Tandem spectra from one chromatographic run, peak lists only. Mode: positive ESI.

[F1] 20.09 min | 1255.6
1243.5 (100), 1238.4 (92), 1241.7 (72), 1244.4 (70), 1231.8 (61), 1247.6 (51), 1229.7 (51), 1144.1 (49), 1226.2 (48), 1073.4 (42), 1221.2 (40), 1150.9 (39), 1236.8 (38), 1215.8 (37), 1227.7 (36), 1234.6 (35), 736.0 (33), 890.1 (33)

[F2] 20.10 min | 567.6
567.5 (100), 549.4 (80), 510.4 (58), 550.2 (58), 558.6 (53), 523.3 (40), 431.0 (39), 507.4 (38), 509.1 (33), 535.6 (29), 498.7 (27), 493.5 (23), 432.2 (23), 505.6 (23), 522.3 (23), 499.5 (23), 537.4 (21), 520.5 (21)

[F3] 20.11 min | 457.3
425.4 (100), 411.2 (63), 439.3 (57), 424.7 (40), 438.6 (34), 426.6 (31), 413.3 (27), 397.4 (26), 447.7 (26), 383.3 (25), 448.8 (25), 399.2 (23), 369.4 (21), 359.1 (20), 309.4 (20), 197.1 (18), 326.5 (17), 267.3 (16)

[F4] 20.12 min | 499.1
353.3 (100), 468.7 (95), 323.1 (78), 481.4 (76), 490.0 (69), 467.4 (59), 480.3 (48), 453.4 (39), 439.3 (38), 337.3 (35), 452.4 (31), 490.9 (26), 442.7 (25), 381.1 (24), 455.2 (23), 437.7 (22), 425.2 (22), 411.1 (21)

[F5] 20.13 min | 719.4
701.5 (100), 659.5 (89), 661.5 (59), 587.4 (18), 641.4 (17), 660.6 (16), 662.6 (13), 702.6 (13), 601.4 (6)

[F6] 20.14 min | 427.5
397.9 (100), 185.1 (58), 395.2 (51), 315.2 (32), 367.1 (23), 409.3 (20), 369.2 (17), 353.3 (16), 197.1 (16), 297.0 (13), 396.2 (12), 418.6 (11), 359.0 (10), 313.1 (8), 340.6 (8), 223.0 (8), 269.1 (8), 309.6 (8)

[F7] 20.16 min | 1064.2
1047.1 (100), 941.1 (91), 1045.4 (73), 1052.8 (67), 1041.8 (63), 1036.2 (55), 1040.8 (52), 943.3 (52), 1049.9 (50), 1034.7 (49), 687.9 (47), 1026.6 (44), 1027.3 (43), 976.6 (42), 1029.5 (38), 1048.5 (36), 1021.8 (35), 593.1 (33)

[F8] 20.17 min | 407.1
389.4 (100), 376.7 (97), 388.2 (81), 349.1 (48), 397.8 (45), 347.3 (43), 320.4 (34), 377.5 (30), 367.9 (28), 361.3 (23), 371.1 (21), 311.7 (21), 286.2 (18), 374.1 (16), 338.7 (16), 303.0 (16), 360.5 (15), 363.5 (14)

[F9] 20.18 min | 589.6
589.6 (100), 571.5 (17), 573.3 (14), 543.0 (13), 401.1 (11), 560.2 (10), 521.2 (10), 415.5 (10), 572.6 (10), 436.5 (9), 554.2 (9), 531.3 (9), 469.2 (8), 553.6 (8), 557.3 (8), 341.3 (8), 480.6 (7), 530.0 (7)

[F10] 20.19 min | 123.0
95.0 (100), 80.9 (82), 103.9 (49), 123.0 (44), 104.9 (31), 79.0 (13), 66.9 (9)

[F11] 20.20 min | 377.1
367.8 (100), 359.3 (62), 377.3 (44), 304.2 (38), 319.1 (34), 289.3 (29), 317.1 (26), 344.7 (21), 311.7 (19), 279.7 (19), 298.8 (18), 309.1 (15), 260.9 (14), 361.3 (14), 308.4 (13), 290.8 (13), 316.5 (13), 330.9 (12)

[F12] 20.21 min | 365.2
203.0 (100), 185.0 (65), 347.1 (64), 307.3 (53), 305.1 (35), 277.2 (27), 333.2 (21), 297.0 (14), 265.2 (13), 348.3 (12), 346.2 (11), 235.2 (11), 247.1 (10), 245.3 (10), 321.1 (10), 193.0 (10), 306.6 (9), 252.1 (9)

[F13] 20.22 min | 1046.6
999.9 (100), 1029.3 (65), 947.3 (58), 954.9 (51), 966.3 (42), 990.9 (42), 1036.7 (42), 983.2 (40), 1012.7 (36), 1026.8 (35), 858.1 (34), 946.0 (33), 986.4 (32), 1035.2 (31), 1003.6 (30), 929.9 (29), 1024.8 (29), 978.0 (27)

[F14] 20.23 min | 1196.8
1181.9 (100), 1178.1 (98), 1178.9 (93), 1164.0 (50), 1159.4 (43), 1153.0 (42), 1147.0 (42), 1180.1 (38), 1185.2 (33), 1177.1 (31), 1098.9 (21), 1113.7 (20), 1151.2 (20), 1161.9 (20), 1180.9 (19), 1176.2 (19), 1004.2 (18), 1022.1 (15)

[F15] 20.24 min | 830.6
770.6 (100), 286.3 (16), 752.6 (16), 812.5 (12), 771.6 (8)

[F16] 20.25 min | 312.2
294.2 (100), 280.0 (88), 279.2 (54), 284.0 (43), 253.1 (42), 304.2 (40), 293.2 (33), 266.0 (27), 256.2 (27), 243.2 (25), 200.2 (24), 295.2 (23), 291.8 (17), 286.1 (17), 238.2 (17), 251.2 (16), 254.0 (16), 224.1 (15)

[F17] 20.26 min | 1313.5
1299.6 (100), 1285.5 (45), 1292.7 (38), 1290.9 (31), 1268.7 (29), 1266.3 (28), 1296.6 (25), 920.5 (23), 1298.2 (19), 1286.2 (17), 1248.2 (16), 1297.2 (15), 1294.9 (15), 578.6 (13), 1192.2 (13), 1264.7 (12), 1132.6 (11), 1284.4 (11)

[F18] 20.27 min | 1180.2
1156.5 (100), 1162.0 (79), 1154.2 (63), 1161.0 (59), 1162.9 (57), 1095.9 (55), 1167.5 (53), 1160.3 (45), 1169.6 (42), 1146.9 (40), 1159.1 (37), 883.5 (36), 1092.1 (34), 1168.2 (33), 1170.8 (31), 1152.6 (31), 1027.1 (30), 892.4 (28)

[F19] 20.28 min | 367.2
349.1 (100), 309.2 (61), 307.2 (46), 335.3 (44), 358.8 (22), 289.2 (16), 295.3 (13), 237.1 (13), 278.9 (12), 235.1 (12), 293.2 (11), 251.1 (11), 234.1 (9), 259.4 (8), 185.0 (8), 253.1 (8), 123.0 (8), 331.1 (8)

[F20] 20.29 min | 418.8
389.0 (100), 387.9 (20), 409.8 (16), 401.2 (12), 400.4 (10), 373.2 (10), 361.2 (9), 286.0 (8), 387.1 (8), 332.7 (7), 386.3 (6), 287.1 (5), 343.3 (5), 345.3 (5), 172.2 (5), 382.3 (5), 383.1 (4), 316.9 (4)

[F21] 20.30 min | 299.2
271.2 (100), 211.0 (57), 225.1 (27), 281.1 (21), 267.2 (19), 283.2 (14), 253.2 (11), 227.1 (8), 239.1 (8), 280.2 (8), 277.2 (6), 179.1 (5), 263.3 (5), 197.1 (5), 239.9 (4)

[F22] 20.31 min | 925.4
864.4 (100), 908.6 (78), 914.2 (66), 820.6 (55), 906.6 (55), 907.7 (51), 525.9 (51), 865.5 (49), 894.2 (48), 856.9 (40), 880.9 (37), 807.5 (33), 915.7 (29), 857.9 (27), 669.4 (25), 397.5 (24), 898.0 (21), 892.4 (21)

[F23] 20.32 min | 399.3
381.3 (100), 367.4 (99), 368.9 (66), 369.8 (65), 311.2 (59), 380.6 (55), 339.2 (52), 309.2 (49), 362.8 (47), 253.2 (46), 255.1 (44), 390.0 (39), 286.2 (36), 197.0 (36), 325.3 (33), 366.7 (33), 269.2 (33), 355.1 (33)

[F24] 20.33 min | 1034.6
905.3 (100), 1014.1 (97), 1020.9 (97), 994.4 (97), 942.2 (79), 949.7 (77), 998.3 (66), 964.1 (61), 924.9 (60), 1017.4 (57), 791.1 (55), 1023.2 (53), 837.7 (52), 902.6 (50), 958.2 (50), 913.4 (50), 852.6 (45), 967.2 (45)

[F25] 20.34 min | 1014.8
988.7 (100), 996.3 (60), 847.8 (44), 998.3 (40), 850.0 (30), 1000.2 (30), 699.0 (29), 968.2 (27), 1001.5 (26), 871.5 (25), 952.7 (25), 852.5 (25), 977.9 (24), 955.7 (23), 816.6 (23), 823.9 (21), 954.2 (21), 690.9 (18)

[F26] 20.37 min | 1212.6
1195.7 (100), 1165.6 (81), 1200.6 (74), 1191.2 (72), 1193.5 (66), 1198.0 (54), 1038.6 (53), 1171.5 (48), 1192.7 (40), 1202.0 (34), 1183.0 (34), 1123.7 (30), 1166.5 (29), 1139.1 (28), 1194.7 (28), 1083.0 (25), 1206.1 (24), 1151.0 (24)

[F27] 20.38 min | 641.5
580.6 (100), 624.5 (97), 622.5 (95), 641.5 (95), 573.0 (86), 609.4 (81), 623.4 (67), 581.5 (64), 629.6 (58), 632.1 (50), 606.2 (47), 511.5 (45), 311.1 (44), 611.9 (43), 409.3 (43), 632.9 (42), 595.8 (40), 367.1 (40)

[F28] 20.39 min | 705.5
705.7 (100), 687.5 (87), 589.3 (78), 572.6 (62), 573.6 (51), 525.5 (47), 367.3 (44), 685.1 (39), 627.5 (35), 644.5 (33), 686.6 (27), 631.2 (27), 675.6 (25), 676.2 (24), 543.6 (21), 658.9 (21), 645.5 (20), 688.6 (20)

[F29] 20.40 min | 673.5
557.4 (100), 541.3 (93), 658.5 (88), 655.5 (63), 523.5 (62), 542.6 (54), 673.5 (52), 659.5 (34), 558.5 (33), 643.5 (31), 583.5 (28), 587.6 (26), 656.5 (21), 615.5 (21), 601.4 (20), 539.3 (19), 524.4 (18), 657.8 (17)

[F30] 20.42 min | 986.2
925.6 (100), 975.2 (60), 891.5 (56), 647.5 (44), 952.0 (42), 965.7 (37), 721.5 (33), 964.8 (26), 940.8 (25), 672.3 (24), 821.0 (22), 926.7 (21), 867.9 (20), 967.8 (20), 870.2 (20), 969.0 (19), 825.0 (19), 958.6 (18)

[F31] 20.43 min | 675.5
657.5 (100), 659.4 (69), 675.5 (66), 542.4 (44), 558.3 (44), 589.5 (40), 524.5 (34), 656.5 (33), 658.5 (33), 559.3 (31), 543.4 (26), 525.5 (25), 618.5 (19), 541.4 (18), 644.5 (18), 626.5 (16), 540.4 (16), 617.4 (13)

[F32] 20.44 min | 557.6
527.6 (100), 377.4 (62), 549.0 (53), 295.1 (50), 539.4 (45), 511.1 (43), 520.9 (41), 381.2 (39), 540.5 (37), 490.2 (34), 525.3 (33), 469.5 (31), 526.3 (27), 503.7 (27), 340.0 (26), 429.1 (25), 483.4 (25), 441.0 (25)

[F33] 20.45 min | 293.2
235.1 (100), 275.2 (52), 274.3 (43), 233.2 (19), 261.1 (19), 215.0 (14), 163.0 (8), 293.2 (6), 220.9 (6), 247.0 (6), 231.1 (6), 175.2 (6), 278.3 (6), 179.0 (5), 217.1 (5), 248.9 (5), 223.0 (5), 250.9 (5)

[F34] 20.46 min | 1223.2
1205.5 (100), 1202.5 (94), 1198.9 (77), 1204.0 (70), 1201.6 (70), 1124.4 (70), 1210.5 (55), 1122.2 (55), 1206.6 (52), 979.5 (52), 1061.9 (49), 1161.6 (48), 1200.0 (47), 1194.9 (46), 1208.6 (44), 1200.7 (43), 933.8 (37), 1093.1 (36)

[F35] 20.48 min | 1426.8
1399.5 (100), 1414.7 (60), 1412.1 (52), 1395.7 (50), 1376.1 (46), 1388.6 (36), 1346.1 (32), 1094.9 (32), 1406.3 (29), 1386.7 (23), 1412.7 (22), 1138.9 (20), 1380.6 (19), 1320.0 (17), 1405.6 (14), 1324.0 (12), 1390.0 (8), 841.8 (7)

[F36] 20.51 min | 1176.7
1159.1 (100), 743.3 (58), 1142.3 (52), 1148.2 (52), 1153.3 (50), 1162.2 (49), 1160.2 (49), 1151.3 (48), 1158.1 (48), 1156.2 (43), 924.6 (41), 1119.3 (39), 1161.4 (39), 1108.8 (38), 1168.9 (34), 814.9 (33), 1123.6 (33), 1152.6 (27)

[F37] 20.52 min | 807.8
721.6 (100), 691.5 (18), 807.7 (11), 722.7 (10), 543.4 (9), 789.5 (8), 747.6 (7), 692.5 (6), 675.7 (4), 790.8 (4), 798.0 (4)

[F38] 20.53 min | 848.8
788.5 (100), 789.7 (34), 770.5 (16), 771.7 (8), 830.4 (4)

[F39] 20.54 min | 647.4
647.4 (100), 510.3 (95), 484.3 (56), 511.3 (23), 629.3 (21), 485.3 (16), 483.7 (14), 526.5 (13), 637.7 (10), 632.4 (9), 468.3 (9), 495.5 (8), 525.4 (7), 578.8 (6), 362.3 (6), 630.3 (6), 631.4 (5), 586.7 (4)

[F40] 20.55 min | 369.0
351.2 (100), 311.2 (100), 337.2 (94), 360.1 (80), 304.2 (61), 295.2 (60), 309.2 (60), 223.1 (57), 237.2 (55), 279.5 (52), 286.1 (48), 350.4 (47), 310.3 (36), 327.3 (35), 183.0 (33), 336.0 (33), 281.2 (32), 312.2 (30)

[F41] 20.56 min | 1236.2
1219.1 (100), 1215.4 (57), 1220.3 (36), 1142.4 (32), 1193.1 (31), 1197.7 (29), 1225.2 (26), 1226.7 (25), 933.4 (23), 1202.6 (21), 1222.3 (18), 1211.0 (16), 1221.5 (15), 1097.2 (15), 1141.5 (13), 1184.1 (13), 1174.4 (11), 966.2 (10)

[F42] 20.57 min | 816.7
756.6 (100), 755.6 (56), 286.1 (32), 757.6 (29), 304.2 (15), 702.6 (6), 738.7 (5), 798.6 (5), 684.5 (4)

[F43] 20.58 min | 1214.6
1194.8 (100), 1186.5 (97), 915.9 (89), 894.6 (87), 1191.3 (84), 1197.3 (71), 1169.7 (69), 1196.6 (62), 1181.1 (60), 1142.4 (59), 1082.1 (59), 1192.2 (55), 867.8 (54), 974.3 (50), 1214.2 (48), 753.9 (47), 1171.8 (42), 621.4 (41)

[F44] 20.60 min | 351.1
293.2 (100), 333.1 (43), 291.2 (43), 319.2 (30), 341.4 (22), 305.0 (18), 334.8 (16), 251.2 (15), 277.2 (14), 233.0 (14), 263.2 (12), 181.1 (12), 332.4 (12), 235.1 (10), 228.6 (10), 237.2 (10), 208.9 (8), 283.0 (8)

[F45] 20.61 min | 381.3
321.2 (100), 363.2 (98), 349.3 (67), 323.1 (57), 293.2 (37), 335.2 (34), 307.3 (31), 345.1 (17), 208.9 (17), 312.9 (17), 295.3 (15), 337.4 (15), 319.3 (14), 223.2 (14), 265.2 (13), 177.0 (13), 381.3 (12), 237.1 (12)

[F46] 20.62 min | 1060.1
1045.7 (100), 1048.0 (68), 1043.7 (67), 1018.0 (64), 1038.9 (63), 1027.6 (41), 1039.7 (39), 1014.1 (31), 1053.6 (27), 935.1 (26), 736.8 (25), 1004.8 (25), 721.3 (24), 981.7 (24), 999.9 (23), 1059.7 (23), 921.7 (22), 766.7 (22)

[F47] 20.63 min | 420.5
389.7 (100), 390.6 (56), 363.3 (16), 403.2 (14), 286.1 (13), 361.4 (11), 402.2 (9), 388.2 (8), 319.4 (6), 346.1 (6), 340.0 (6), 304.3 (5), 375.3 (5), 411.7 (5), 411.0 (4), 398.2 (4), 384.4 (4)

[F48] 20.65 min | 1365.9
1278.8 (100), 1348.2 (92), 1353.7 (84), 1339.6 (83), 1348.9 (72), 1335.2 (68), 1344.1 (63), 1350.1 (61), 1361.2 (58), 1342.3 (53), 1328.7 (45), 958.4 (45), 1178.9 (44), 1356.8 (44), 949.7 (41), 1352.8 (38), 1299.7 (37), 1216.8 (31)

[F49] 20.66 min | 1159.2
1141.6 (100), 1130.3 (77), 1125.4 (75), 1133.4 (71), 1132.5 (62), 1112.9 (60), 942.9 (51), 1027.4 (45), 1002.4 (44), 1135.3 (42), 1087.5 (39), 1076.2 (38), 1123.0 (38), 1138.8 (37), 1124.6 (36), 1144.8 (34), 1131.7 (33), 1149.1 (33)

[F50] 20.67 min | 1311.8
1290.8 (100), 1293.7 (96), 1299.5 (90), 1288.2 (56), 1167.5 (53), 1280.8 (46), 1298.8 (45), 1308.7 (36), 1294.5 (33), 1275.3 (32), 1304.9 (29), 1152.3 (28), 1277.9 (23), 1260.3 (22), 1306.1 (22), 967.0 (21), 1237.4 (21), 1289.0 (21)

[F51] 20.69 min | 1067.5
1040.0 (100), 964.4 (98), 1051.1 (92), 978.9 (74), 1060.2 (67), 1054.6 (51), 1055.6 (46), 973.9 (39), 1053.6 (35), 1057.8 (34), 705.6 (32), 1030.5 (31), 998.7 (30), 1043.1 (29), 727.8 (27), 949.7 (26), 1021.1 (26), 1063.3 (25)

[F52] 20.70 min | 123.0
123.0 (100), 80.9 (84), 95.0 (79), 105.0 (37), 67.0 (24), 103.9 (15), 57.0 (15), 79.0 (8), 107.1 (6), 91.0 (5), 108.8 (4)

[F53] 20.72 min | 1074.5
652.8 (100), 1040.4 (99), 1057.8 (81), 1056.9 (71), 762.5 (69), 1012.1 (68), 1016.8 (67), 1019.8 (65), 1054.5 (65), 877.1 (61), 1062.3 (59), 986.6 (57), 803.5 (52), 1013.6 (49), 1060.6 (47), 1045.9 (45), 937.4 (44), 999.5 (43)

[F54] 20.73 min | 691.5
673.5 (100), 672.6 (85), 682.2 (51), 682.9 (36), 674.3 (32), 529.4 (31), 659.5 (31), 585.3 (29), 647.3 (29), 645.1 (26), 631.3 (22), 661.5 (20), 574.4 (19), 612.7 (18), 660.4 (17), 232.8 (16), 654.8 (15), 573.1 (15)

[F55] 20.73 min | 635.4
545.3 (100), 617.4 (86), 395.3 (51), 449.4 (36), 413.3 (35), 467.4 (32), 599.5 (27), 485.5 (25), 431.4 (16), 377.2 (14), 473.2 (13), 503.4 (12), 455.3 (7), 367.4 (5), 527.5 (4), 603.4 (4)

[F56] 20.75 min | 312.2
253.1 (100), 294.2 (57), 279.2 (56), 280.2 (56), 155.2 (54), 293.3 (46), 238.2 (33), 241.3 (29), 268.1 (27), 237.3 (25), 304.1 (24), 200.8 (23), 252.2 (22), 296.0 (19), 153.9 (17), 284.2 (17), 254.9 (16), 289.8 (16)

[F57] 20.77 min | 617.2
599.5 (100), 449.4 (78), 467.5 (60), 581.6 (59), 485.5 (47), 431.4 (42), 527.4 (31), 598.5 (26), 395.3 (25), 448.7 (16), 555.2 (12), 581.0 (10), 365.2 (10), 594.3 (9), 563.4 (8), 571.0 (8), 466.4 (8), 309.4 (7)

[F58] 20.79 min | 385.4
353.2 (100), 367.2 (88), 311.0 (81), 255.2 (71), 325.0 (52), 376.1 (51), 327.4 (39), 317.1 (39), 196.9 (31), 355.9 (30), 235.1 (29), 181.1 (27), 313.1 (24), 341.4 (22), 285.8 (22), 195.0 (21), 137.0 (20), 268.6 (20)

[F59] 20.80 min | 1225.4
1210.0 (100), 1173.7 (96), 1076.6 (74), 870.7 (71), 1213.4 (71), 1188.4 (65), 1158.8 (60), 1211.0 (53), 1163.2 (47), 1147.3 (46), 1194.5 (39), 1170.6 (37), 1181.5 (31), 936.9 (29), 1216.3 (26), 1199.8 (24), 1101.0 (21), 1176.5 (21)

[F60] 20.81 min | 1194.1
1176.9 (100), 1172.9 (82), 1074.6 (69), 1179.2 (65), 1008.2 (58), 1176.3 (53), 1175.4 (47), 1163.5 (41), 1137.2 (39), 1147.3 (36), 1168.3 (36), 1150.1 (34), 1054.4 (33), 1146.3 (33), 1180.0 (33), 1173.6 (33), 1086.9 (31), 1124.6 (28)

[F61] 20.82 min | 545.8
395.3 (100), 527.3 (44), 413.4 (29), 377.3 (22), 477.1 (16), 367.5 (10), 536.2 (9), 528.2 (9), 513.5 (8), 487.4 (7), 485.5 (7), 473.0 (7), 499.2 (6), 227.1 (6), 345.3 (6), 491.8 (6), 459.4 (6), 520.2 (6)

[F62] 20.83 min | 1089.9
1068.5 (100), 969.9 (96), 772.7 (94), 675.6 (87), 753.5 (85), 1071.7 (80), 1062.4 (78), 1072.9 (68), 1074.7 (67), 671.0 (62), 861.3 (62), 1069.6 (61), 852.4 (59), 899.5 (57), 661.0 (53), 789.8 (51), 887.0 (49), 1056.7 (49)

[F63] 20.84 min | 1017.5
1008.8 (100), 970.7 (74), 1008.2 (74), 994.9 (60), 954.7 (56), 999.2 (49), 998.2 (43), 996.0 (41), 957.7 (38), 791.0 (36), 855.4 (35), 676.5 (33), 675.7 (32), 744.5 (31), 880.9 (31), 1001.6 (31), 919.1 (31), 984.6 (30)

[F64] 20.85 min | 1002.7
984.4 (100), 989.1 (83), 970.9 (58), 854.8 (58), 982.3 (48), 976.5 (43), 980.3 (43), 965.5 (43), 986.7 (33), 963.5 (31), 985.5 (30), 987.9 (29), 857.3 (29), 974.7 (28), 889.1 (26), 919.3 (25), 760.6 (22), 823.9 (22)

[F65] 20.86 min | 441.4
423.3 (100), 410.9 (85), 381.2 (55), 367.4 (49), 409.3 (45), 395.1 (30), 309.2 (25), 267.2 (23), 383.2 (22), 237.2 (22), 325.2 (21), 424.3 (18), 356.0 (18), 405.2 (17), 269.2 (15), 353.2 (14), 251.0 (14), 295.2 (13)

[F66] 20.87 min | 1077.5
1060.1 (100), 1063.5 (83), 1069.7 (65), 1055.0 (56), 1022.4 (46), 1050.3 (45), 1066.3 (40), 981.6 (40), 1008.6 (40), 1016.6 (40), 1054.2 (37), 1062.3 (35), 1051.9 (32), 791.4 (32), 1060.8 (31), 965.7 (29), 730.9 (29), 945.9 (27)

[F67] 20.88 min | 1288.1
1251.8 (100), 1213.0 (77), 1196.6 (51), 1236.6 (51), 1270.0 (47), 1266.8 (45), 1140.4 (44), 1225.2 (44), 1272.7 (43), 1274.3 (41), 1226.3 (35), 1108.6 (30), 1185.9 (29), 779.6 (29), 1254.9 (29), 1198.0 (25), 1224.4 (24), 1113.4 (22)

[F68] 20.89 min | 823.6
643.6 (100), 717.4 (71), 657.5 (45), 644.5 (31), 733.5 (20), 777.4 (18), 763.4 (17), 661.6 (14), 495.4 (14), 645.5 (10), 703.5 (7), 734.5 (6), 805.6 (6), 765.5 (6), 707.6 (4)

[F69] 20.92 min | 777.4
758.9 (100), 717.4 (92), 716.7 (71), 759.9 (50), 719.1 (37), 745.5 (36), 642.3 (25), 713.3 (22), 768.0 (20), 731.4 (20), 671.3 (19), 680.9 (19), 754.7 (18), 761.8 (15), 753.8 (15), 659.0 (15), 719.8 (14), 657.4 (14)

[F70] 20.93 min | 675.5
675.5 (100), 559.3 (52), 657.5 (30), 543.5 (18), 525.6 (18), 541.5 (14), 656.6 (14), 560.5 (14), 645.5 (9), 658.4 (8), 542.3 (8), 617.5 (5), 654.7 (4), 615.5 (4), 646.5 (4), 666.6 (4), 611.5 (3), 628.4 (3)

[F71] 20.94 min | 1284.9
1267.1 (100), 1243.9 (49), 1250.7 (40), 1263.9 (36), 1224.3 (32), 1258.8 (32), 1216.6 (32), 1265.0 (31), 1273.4 (26), 1271.8 (23), 1182.9 (22), 1019.9 (22), 1183.6 (22), 861.4 (19), 946.5 (19), 1262.7 (18), 743.2 (18), 1269.7 (17)

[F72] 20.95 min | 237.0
191.2 (100), 219.1 (66), 193.0 (50), 176.9 (27), 207.1 (14), 179.1 (14), 205.1 (12), 218.1 (5)

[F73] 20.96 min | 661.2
643.5 (100), 601.5 (77), 511.4 (37), 529.5 (36), 433.4 (35), 451.2 (32), 600.3 (32), 642.7 (27), 583.4 (26), 630.8 (18), 397.5 (17), 378.4 (14), 651.6 (14), 524.4 (14), 525.3 (14), 379.3 (12), 412.7 (12), 593.2 (11)

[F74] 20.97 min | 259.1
241.0 (100), 226.9 (99), 215.0 (74), 203.2 (46), 199.0 (40), 231.1 (30), 244.3 (27), 198.1 (23), 201.0 (21), 230.2 (20), 242.1 (17), 188.2 (16), 149.1 (15), 189.0 (14), 146.8 (13), 173.0 (13), 171.1 (13), 221.2 (12)

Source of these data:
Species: Actaea racemosa
Mass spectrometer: LTQ XL
Material: commercial supplement
Study: Analysis of botanicals and botanical supplements by LC-MS/MS-based molecular networking: approaches for annotating plant metabolites and authentication
